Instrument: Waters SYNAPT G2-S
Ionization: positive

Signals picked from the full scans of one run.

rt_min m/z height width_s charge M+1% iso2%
14.97 771.489 1.9e4 30 1 54 -
14.97 790.550 1.7e4 30 - - -
14.97 812.538 1.3e4 30 - - -
14.97 621.482 1.2e4 44 1 50 -
14.97 251.046 1.0e4 18 - - -
15.03 739.505 4.0e4 18 - - -
15.03 724.493 3.1e4 16 - - -
15.11 760.579 2.7e5 60 1 43 11
15.11 738.502 4.8e4 21 - - -
15.11 764.517 4.4e4 39 1 43 -
15.11 597.484 1.7e4 21 1 38 -
15.11 786.500 1.5e4 39 1 29 -
15.18 578.410 6.7e4 18 - - -
15.18 623.499 1.5e4 39 1 42 -
15.26 769.543 2.7e5 23 - - -
15.26 791.555 2.0e5 18 1 64 17
15.26 814.565 3.0e4 18 - - -
15.26 716.518 2.9e4 18 1 46 -
15.26 820.578 2.7e4 34 1 50 12
15.26 780.501 1.4e4 21 - - -
15.26 840.558 1.4e4 43 1 42 -
15.26 788.544 1.4e4 26 1 50 -
15.26 575.500 1.3e4 21 1 46 21
15.26 221.138 1.1e4 18 - - -
15.26 177.112 1.0e4 18 - - -
15.26 133.086 1.0e4 18 - - -
15.32 806.564 7.0e5 25 1 46 -
15.32 703.503 3.8e5 18 - - -
15.32 828.547 1.4e5 30 1 47 -
15.32 747.529 1.3e5 14 - - -
15.32 742.533 3.1e4 21 1 50 -
15.32 818.564 2.6e4 25 1 52 -
15.32 736.483 2.2e4 14 - - -
15.32 467.203 1.8e4 18 - - -
15.32 705.507 1.7e4 14 - - -
15.32 483.177 1.4e4 18 - - -
15.32 601.514 1.3e4 21 1 38 -
15.32 750.508 1.1e4 14 - - -
15.32 814.534 1.1e4 26 - - -
15.41 732.550 2.2e5 21 1 40 11
